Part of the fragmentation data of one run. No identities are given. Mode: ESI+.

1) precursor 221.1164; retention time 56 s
69.0321 | 79
69.0705 | 33
70.0380 | 21
71.9283 | 100
91.0559 | 65
93.0686 | 33
111.0791 | 68
119.0472 | 76
121.1001 | 35
125.0969 | 46
135.0791 | 94
135.1153 | 3
160.9149 | 26
177.0654 | 42
178.9484 | 6
193.8798 | 38

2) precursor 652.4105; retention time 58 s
71.0721 | 20
89.0586 | 65
90.0621 | 23
111.1160 | 30
133.0855 | 100
175.0965 | 38
177.1113 | 53
184.0744 | 34
195.1011 | 25
209.1289 | 22
309.1877 | 17
371.2252 | 22
420.1266 | 25
498.1751 | 29
591.3549 | 23
594.3704 | 14
637.4218 | 13
648.8317 | 38

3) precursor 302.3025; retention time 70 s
57.0695 | 52
71.0487 | 49
81.0672 | 22
84.0879 | 100
89.0587 | 18
126.0997 | 98
126.1496 | 3
147.0632 | 80
184.0723 | 72
190.0086 | 48
198.1311 | 44
212.2368 | 58
226.2469 | 78
227.1445 | 27
228.2873 | 5
254.2826 | 41
264.8496 | 38
302.3029 | 12

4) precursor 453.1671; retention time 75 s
72.0872 | 14
89.0599 | 15
94.0668 | 26
140.0680 | 18
177.0870 | 13
184.0744 | 100
186.0836 | 9
235.1645 | 14
294.2729 | 7
308.1696 | 8
312.2566 | 27
327.1805 | 15
347.0659 | 12
363.7419 | 24
410.1981 | 15
412.1915 | 36
441.7212 | 22
453.1661 | 71

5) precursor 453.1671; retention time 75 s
53.0373 | 38
55.0540 | 100
71.0732 | 51
71.0826 | 44
82.0694 | 10
86.0952 | 49
98.1032 | 7
106.0619 | 16
118.0842 | 30
124.9969 | 40
166.0466 | 25
206.0397 | 15
206.1090 | 10
258.0946 | 9
288.8988 | 22
290.9274 | 36
317.9865 | 19
364.8111 | 9

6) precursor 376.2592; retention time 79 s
81.0310 | 20
83.0844 | 15
86.0945 | 23
89.0597 | 15
104.1056 | 13
107.0510 | 10
134.0934 | 13
147.0812 | 10
168.0747 | 9
184.0728 | 57
293.1837 | 12
302.1874 | 22
313.9876 | 11
329.1437 | 16
333.1217 | 9
359.2185 | 13
360.2257 | 13
376.2578 | 100

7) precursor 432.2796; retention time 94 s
85.1031 | 22
89.0588 | 81
123.0779 | 11
133.0854 | 100
133.1476 | 6
145.1317 | 8
146.9832 | 15
177.1105 | 18
184.0735 | 86
185.0743 | 14
186.0786 | 12
196.0717 | 8
233.0587 | 10
283.1736 | 16
347.8235 | 15
386.8580 | 6
403.2450 | 13
416.2109 | 8

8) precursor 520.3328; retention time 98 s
89.0596 | 100
133.0838 | 48
177.1112 | 20
184.0727 | 90
235.1547 | 9
264.1303 | 22
265.2475 | 32
273.1879 | 23
305.1641 | 15
415.2553 | 10
426.7983 | 20
428.2386 | 12
460.1898 | 30
464.3462 | 20
477.4220 | 11
499.3215 | 29
503.3005 | 16
508.2389 | 14

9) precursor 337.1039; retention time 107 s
58.0643 | 91
71.0744 | 73
81.9792 | 16
86.0950 | 100
92.0560 | 58
98.9827 | 21
134.0943 | 51
165.1406 | 56
181.9263 | 72
233.1966 | 14

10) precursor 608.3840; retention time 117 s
87.0414 | 13
89.0596 | 71
97.0629 | 12
106.0621 | 30
133.0834 | 18
147.0804 | 30
154.1565 | 15
177.1136 | 42
184.0728 | 100
186.0770 | 21
199.1256 | 20
279.1183 | 23
333.9971 | 15
513.4028 | 14
547.3297 | 14
592.3619 | 11
594.4244 | 13
608.3817 | 16

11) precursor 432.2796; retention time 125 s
60.0794 | 31
89.0593 | 72
124.0827 | 53
126.0715 | 10
133.0841 | 100
135.0764 | 18
142.0579 | 23
184.0718 | 85
186.0977 | 16
187.0784 | 15
195.1146 | 12
221.1360 | 14
281.2288 | 9
285.1879 | 8
343.1654 | 7
361.2009 | 32
402.2023 | 10
415.2469 | 9

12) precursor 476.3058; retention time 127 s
89.0589 | 100
125.0971 | 11
133.0856 | 12
133.1127 | 33
139.0719 | 15
161.0963 | 10
177.1107 | 17
184.0713 | 62
298.1362 | 31
304.2636 | 12
385.7956 | 13
393.2941 | 14
398.1531 | 13
432.2320 | 7
437.1150 | 9
437.2203 | 8
460.3430 | 7
471.3042 | 31

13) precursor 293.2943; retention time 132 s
57.0707 | 9
72.0819 | 8
83.0834 | 8
139.0326 | 4
155.1400 | 14
185.0783 | 8
256.8846 | 4
293.2946 | 100

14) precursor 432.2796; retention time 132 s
89.0582 | 100
119.0859 | 56
120.0893 | 10
132.1051 | 12
133.0845 | 60
135.0799 | 10
166.0638 | 8
177.1143 | 33
184.0718 | 70
223.1554 | 9
226.1192 | 17
242.1152 | 23
265.1603 | 12
280.9877 | 34
287.1989 | 12
375.2123 | 11
389.8158 | 8
414.3344 | 10

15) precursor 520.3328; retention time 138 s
57.0319 | 24
60.0843 | 8
73.0273 | 19
87.0422 | 15
88.0859 | 12
89.0570 | 11
107.0837 | 21
113.0611 | 30
121.0974 | 25
150.0654 | 30
184.0738 | 100
198.0910 | 12
239.9305 | 14
255.2447 | 22
367.8050 | 16
395.7259 | 13
432.2858 | 18
485.3192 | 8

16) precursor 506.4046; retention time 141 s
55.0161 | 3
57.0686 | 6
73.0273 | 9
83.0867 | 5
86.0975 | 20
104.1064 | 100
107.0863 | 4
124.9993 | 6
132.1012 | 12
168.0767 | 7
184.0718 | 8
190.0603 | 3
222.0821 | 4
234.1112 | 3
250.0817 | 10
327.1361 | 3
426.6763 | 8
506.3988 | 4

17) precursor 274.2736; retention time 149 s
55.0554 | 35
62.0588 | 59
88.0461 | 25
106.0728 | 30
106.0859 | 24
128.9431 | 24
151.0737 | 18
154.8886 | 4
200.8733 | 8
212.2385 | 31
213.2307 | 66
213.8638 | 16
230.2490 | 36
234.1534 | 30
257.2643 | 40
259.1194 | 25
260.1568 | 9
274.2696 | 100

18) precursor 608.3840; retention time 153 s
87.0432 | 28
89.0575 | 29
96.0771 | 25
104.1055 | 36
133.0853 | 40
153.0560 | 6
177.1101 | 28
179.1184 | 18
184.0726 | 100
221.1357 | 14
516.3069 | 29
531.2994 | 7
556.1910 | 15
591.2584 | 8
591.3680 | 9
593.3573 | 9
593.6860 | 5
608.3787 | 21

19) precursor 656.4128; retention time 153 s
86.0947 | 80
133.0858 | 50
163.1131 | 44
166.0862 | 35
184.0744 | 100
209.0757 | 24
245.1055 | 29
258.1110 | 52
398.0319 | 27
414.1599 | 42
460.2791 | 38
482.3581 | 82
565.9011 | 77
588.2975 | 73
589.2664 | 71
620.1997 | 20
634.3044 | 60
638.4044 | 27

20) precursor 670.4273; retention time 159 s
88.0466 | 11
124.9991 | 15
168.1478 | 5
184.0719 | 100
185.0803 | 4
482.3611 | 6
503.3011 | 5
507.2495 | 8
516.6949 | 4
534.8102 | 4
582.3692 | 4
625.7220 | 10
652.4229 | 7
653.3452 | 3
653.4166 | 4
655.4348 | 9
665.1556 | 4
670.4323 | 18

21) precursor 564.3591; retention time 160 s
89.0574 | 23
133.0851 | 57
156.0444 | 5
177.1121 | 17
184.0731 | 100
185.0782 | 11
221.1433 | 6
235.1534 | 13
247.1324 | 13
353.2155 | 7
423.1946 | 7
479.2449 | 7
510.2902 | 7
517.2794 | 9
522.3395 | 10
530.3414 | 11
533.2938 | 16
547.2045 | 5

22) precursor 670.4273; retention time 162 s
102.0552 | 18
104.1084 | 11
122.0663 | 17
184.0727 | 100
344.2059 | 7
427.2139 | 5
492.3679 | 10
559.3646 | 5
564.3633 | 4
613.3069 | 10
620.4056 | 4
623.2402 | 13
640.4039 | 15
650.2654 | 18
652.4270 | 19
653.4171 | 16
665.4427 | 5
670.4277 | 29

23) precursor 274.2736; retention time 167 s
71.0840 | 10
84.9592 | 8
104.1026 | 12
106.0840 | 4
119.0824 | 15
120.0793 | 16
172.9315 | 8
180.0468 | 22
212.2325 | 4
215.8372 | 17
230.1287 | 3
233.2017 | 5
256.1784 | 10
256.2722 | 4
258.8764 | 2
274.2717 | 100

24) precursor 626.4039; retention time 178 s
102.0668 | 18
129.1011 | 6
168.1124 | 17
184.0724 | 100
219.0754 | 7
264.1255 | 7
331.6991 | 9
397.6538 | 19
447.2748 | 7
465.9484 | 6
471.6908 | 10
507.2027 | 11
530.7449 | 16
558.3538 | 6
558.6958 | 8
580.3251 | 12
619.3504 | 7
626.4066 | 33

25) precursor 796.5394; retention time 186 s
58.0653 | 15
90.0627 | 11
105.0681 | 17
184.0728 | 11
190.1211 | 10
206.0504 | 21
233.1876 | 29
244.1367 | 8
266.1686 | 8
277.2171 | 15
351.1999 | 12
612.5367 | 10
668.3903 | 10
779.4963 | 16
780.5132 | 16
781.5221 | 8
786.4478 | 13
796.5358 | 100

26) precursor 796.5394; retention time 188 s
87.0414 | 17
133.0841 | 19
134.0878 | 14
184.0727 | 47
238.1525 | 18
278.2182 | 9
321.2419 | 20
450.3528 | 10
481.2103 | 10
614.4119 | 13
627.2039 | 29
676.3628 | 12
747.3618 | 12
754.4794 | 9
779.5139 | 25
780.5384 | 10
783.9609 | 20
796.5394 | 100

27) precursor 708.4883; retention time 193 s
85.0625 | 37
177.1100 | 38
184.0725 | 100
185.0754 | 37
192.1106 | 39
233.1915 | 23
235.1280 | 21
237.1238 | 20
261.1244 | 35
265.1645 | 29
267.1736 | 41
277.2113 | 47
606.4121 | 18
692.4008 | 19
692.4618 | 34
692.8807 | 35
693.4768 | 18
708.4840 | 66

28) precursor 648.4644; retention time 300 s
57.0688 | 8
89.0576 | 18
99.1157 | 5
104.1053 | 8
133.0850 | 32
168.0753 | 6
177.1116 | 16
184.0732 | 100
197.9407 | 6
198.0794 | 6
297.1686 | 7
305.2431 | 9
491.2772 | 5
492.2883 | 6
577.3076 | 5
589.3458 | 11
631.4413 | 8
648.4643 | 13

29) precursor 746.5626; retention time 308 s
87.0435 | 11
89.0572 | 22
133.0848 | 100
177.1106 | 23
178.1169 | 13
184.0735 | 92
212.1248 | 17
218.0981 | 14
221.1368 | 19
247.2025 | 17
335.7548 | 14
397.2420 | 19
473.2098 | 16
547.3300 | 41
548.3303 | 24
696.4280 | 13
741.8962 | 12
746.5592 | 58

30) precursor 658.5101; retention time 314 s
57.0346 | 6
89.0598 | 18
113.0578 | 7
133.0857 | 63
177.1106 | 32
184.0737 | 100
206.1218 | 11
221.1379 | 17
284.1759 | 12
385.2442 | 6
459.2797 | 61
460.2856 | 10
503.8174 | 7
521.3729 | 7
549.2354 | 7
611.3517 | 7
625.4474 | 7
658.5101 | 21

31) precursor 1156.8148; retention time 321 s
73.0659 | 14
221.1355 | 4
390.2142 | 10
655.3956 | 8
661.3312 | 13
855.4203 | 8
943.5876 | 6
954.5149 | 6
990.5427 | 5
1045.4135 | 6
1082.4662 | 6
1089.0216 | 7
1117.8085 | 21
1127.2427 | 6
1138.4692 | 15
1139.7773 | 6
1141.4102 | 11
1156.8105 | 100

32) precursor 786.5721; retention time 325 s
104.1060 | 8
124.9988 | 2
132.1047 | 1
133.0854 | 2
178.1064 | 3
184.0726 | 44
185.0793 | 1
393.4045 | 1
441.3624 | 2
610.9150 | 1
711.3535 | 2
727.4113 | 2
738.4267 | 2
755.4709 | 1
769.1760 | 1
770.1821 | 2
770.5397 | 1
786.5718 | 100

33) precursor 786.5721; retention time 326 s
81.0702 | 4
89.0573 | 6
104.1057 | 17
127.1198 | 5
132.1017 | 5
160.1129 | 4
184.0732 | 100
185.0743 | 5
323.1585 | 4
487.2303 | 5
494.1788 | 4
539.3121 | 4
591.3527 | 4
716.5286 | 5
729.4119 | 4
766.4225 | 4
768.5081 | 5
786.5714 | 89

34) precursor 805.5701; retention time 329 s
89.0585 | 2
184.0729 | 100
185.0758 | 13
801.4938 | 2
805.5701 | 36

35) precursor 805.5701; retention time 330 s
104.1055 | 3
184.0733 | 100
185.0786 | 4
805.5677 | 34

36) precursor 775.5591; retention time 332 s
184.0733 | 100
185.0762 | 10
775.5594 | 34

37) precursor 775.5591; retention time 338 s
86.0965 | 3
184.0731 | 100
185.0771 | 6
775.5585 | 33

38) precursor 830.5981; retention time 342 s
104.1060 | 17
117.0880 | 3
121.0998 | 3
132.1004 | 11
133.0844 | 5
184.0729 | 46
185.0756 | 9
617.1400 | 3
617.3626 | 3
645.5530 | 5
648.4856 | 4
754.2065 | 5
754.8070 | 4
772.4247 | 3
773.4156 | 2
775.3640 | 2
786.7549 | 2
830.5938 | 100

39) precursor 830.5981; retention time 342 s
86.0954 | 14
104.1060 | 46
132.1006 | 9
133.0874 | 3
137.1352 | 3
149.0943 | 2
178.1080 | 7
184.0728 | 100
185.0814 | 4
186.0753 | 3
206.0543 | 3
227.1512 | 3
647.4216 | 3
648.4373 | 4
650.4406 | 5
786.5964 | 3
787.6048 | 3
830.5988 | 41

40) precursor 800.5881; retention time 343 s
69.0328 | 2
86.0968 | 1
104.1080 | 10
117.0905 | 1
132.1005 | 2
133.0839 | 2
141.0869 | 2
177.1131 | 1
184.0731 | 13
185.0746 | 2
203.1805 | 1
348.1810 | 1
503.2981 | 1
591.3553 | 7
617.4391 | 1
742.4334 | 1
757.5562 | 1
800.5869 | 100

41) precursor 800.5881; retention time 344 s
60.0791 | 3
89.0416 | 3
89.0596 | 8
104.1058 | 7
105.1088 | 3
133.0859 | 10
137.0590 | 3
177.1131 | 9
184.0733 | 34
185.0697 | 3
221.1381 | 3
239.1506 | 3
309.1877 | 3
353.2171 | 3
503.3048 | 3
591.3605 | 28
788.6121 | 3
800.5857 | 100

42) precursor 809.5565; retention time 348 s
184.0727 | 89
186.0776 | 9
197.1302 | 8
243.1445 | 9
255.1723 | 9
309.3152 | 7
399.1531 | 8
442.2777 | 11
630.5233 | 8
661.4526 | 7
750.4651 | 12
751.3879 | 7
752.4761 | 7
792.5315 | 8
794.9727 | 8
801.4034 | 8
806.9051 | 10
809.5562 | 100

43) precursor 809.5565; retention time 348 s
83.0847 | 4
86.0971 | 6
119.0474 | 2
125.0618 | 3
134.0961 | 3
155.0801 | 3
181.0980 | 3
184.0730 | 100
185.0762 | 4
221.0787 | 3
428.1919 | 2
626.4753 | 10
627.4781 | 4
628.4046 | 3
628.4944 | 11
661.3262 | 4
696.4259 | 7
809.5571 | 27

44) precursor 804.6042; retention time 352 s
71.0844 | 4
86.0952 | 12
89.0592 | 13
133.0856 | 6
184.0729 | 100
185.0727 | 2
186.0768 | 2
291.8900 | 2
330.1739 | 2
697.3906 | 2

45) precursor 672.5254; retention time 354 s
72.0867 | 7
80.0564 | 7
89.0596 | 61
131.0676 | 7
133.0858 | 42
177.1133 | 36
178.1158 | 6
184.0732 | 100
185.0745 | 9
265.1634 | 10
371.2241 | 7
459.2791 | 82
460.2838 | 31
461.2875 | 6
469.3879 | 8
615.3278 | 5
669.7476 | 6
672.5254 | 42

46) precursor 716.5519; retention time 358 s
86.0948 | 10
87.0427 | 9
89.0596 | 70
133.0854 | 39
175.0959 | 21
177.1127 | 47
184.0736 | 72
185.0754 | 8
221.1412 | 10
309.1872 | 9
328.1980 | 11
371.2288 | 12
503.3036 | 100
504.3101 | 21
533.4159 | 9
657.4064 | 13
659.3884 | 8
716.5492 | 65

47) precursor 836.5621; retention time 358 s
86.0983 | 4
91.0545 | 3
184.0728 | 100
324.9399 | 4
529.1763 | 4
611.1949 | 3
613.2982 | 3
634.2113 | 3
655.3423 | 4
760.6078 | 3
765.9249 | 4
777.3569 | 3
781.3748 | 3
788.3076 | 3
820.4925 | 2
821.5226 | 3
832.5214 | 3
836.5637 | 81

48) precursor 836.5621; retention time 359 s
86.0967 | 10
99.0793 | 5
124.9985 | 5
133.0841 | 4
179.1134 | 4
184.0399 | 5
184.0732 | 100
185.0771 | 8
186.0808 | 5
196.1398 | 3
218.1215 | 3
353.2025 | 3
568.2864 | 3
779.3457 | 3
780.4839 | 3
819.6012 | 3
820.5544 | 4
836.5635 | 81

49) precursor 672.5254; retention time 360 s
57.0696 | 4
89.0596 | 54
131.0675 | 6
133.0856 | 68
135.0896 | 4
175.0953 | 7
177.1118 | 29
184.0727 | 46
185.0758 | 4
221.1367 | 11
222.1405 | 4
371.2285 | 4
415.2502 | 8
459.2799 | 100
460.2810 | 13
461.2828 | 6
623.8691 | 4
672.5258 | 45

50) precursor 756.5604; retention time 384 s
57.0689 | 9
184.0730 | 100
285.2384 | 10
347.2212 | 6
459.2825 | 6
559.3945 | 6
602.8914 | 10
654.3885 | 5
665.4531 | 14
673.3000 | 11
697.4854 | 73
698.4920 | 31
699.4170 | 13
699.4887 | 15
710.7103 | 11
726.5161 | 6
738.5040 | 6
756.5562 | 20

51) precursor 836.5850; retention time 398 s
83.0846 | 4
86.0970 | 4
184.0733 | 29
186.0815 | 4
349.1859 | 3
401.2373 | 3
653.5500 | 3
671.5768 | 4
708.9151 | 3
764.4782 | 3
777.5121 | 100
778.5125 | 68
779.4420 | 3
779.5167 | 19
780.5120 | 6
818.5383 | 4
822.5632 | 3
836.5851 | 72

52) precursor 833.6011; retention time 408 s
86.0965 | 4
184.0738 | 100
185.0762 | 6
833.6015 | 47

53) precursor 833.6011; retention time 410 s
184.0731 | 100
185.0765 | 8
833.5995 | 44

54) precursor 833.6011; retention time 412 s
57.0701 | 3
60.0812 | 4
86.0963 | 23
104.1063 | 2
124.9997 | 11
184.0733 | 100
185.0760 | 8
186.0769 | 4

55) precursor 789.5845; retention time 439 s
58.0658 | 5
86.0968 | 5
184.0729 | 100
185.0745 | 9
186.0780 | 3
757.5781 | 2
759.5641 | 5
789.5757 | 22

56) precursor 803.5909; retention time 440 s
60.0805 | 4
81.0695 | 2
133.0847 | 3
184.0449 | 3
184.0736 | 100
185.0751 | 6
186.0761 | 3
773.5472 | 2
803.5894 | 33

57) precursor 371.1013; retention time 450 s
55.0551 | 21
58.0226 | 8
60.0796 | 13
73.0466 | 100
81.0319 | 15
82.0728 | 11
105.0712 | 17
133.0116 | 8
134.0130 | 17
157.0890 | 20
191.0009 | 4
192.9994 | 5
207.0318 | 3
207.9943 | 7
248.9873 | 9
250.9652 | 8
251.9819 | 10
252.9675 | 2

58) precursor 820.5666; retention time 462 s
71.0724 | 4
109.0990 | 3
124.9987 | 5
181.0848 | 4
184.0730 | 100
185.0781 | 13
275.1609 | 4
474.3287 | 4
520.2621 | 4
566.3076 | 10
761.4648 | 4
788.5522 | 5
802.5391 | 3
804.5519 | 14
805.3896 | 4
805.5565 | 4
806.5637 | 4
820.5688 | 55

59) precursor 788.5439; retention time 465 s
86.0953 | 2
184.0730 | 100
185.0773 | 10
351.2922 | 3
367.3177 | 3
535.3149 | 2
605.4805 | 3
636.4167 | 2
731.4281 | 3
742.4451 | 2
758.4008 | 2
772.5403 | 3
780.4529 | 2
788.5440 | 37

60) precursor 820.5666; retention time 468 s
71.0726 | 3
74.0596 | 3
86.0956 | 10
99.1006 | 3
118.0823 | 3
124.9968 | 3
168.0773 | 3
184.0728 | 100
185.0759 | 5
301.1742 | 3
519.4298 | 3
566.3082 | 23
567.3116 | 7
568.3109 | 4
711.9388 | 3
802.5278 | 3
804.5408 | 4
820.5622 | 33

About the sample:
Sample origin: Tunicata
Mass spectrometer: 6545 Q-TOF LC/MS
Preparation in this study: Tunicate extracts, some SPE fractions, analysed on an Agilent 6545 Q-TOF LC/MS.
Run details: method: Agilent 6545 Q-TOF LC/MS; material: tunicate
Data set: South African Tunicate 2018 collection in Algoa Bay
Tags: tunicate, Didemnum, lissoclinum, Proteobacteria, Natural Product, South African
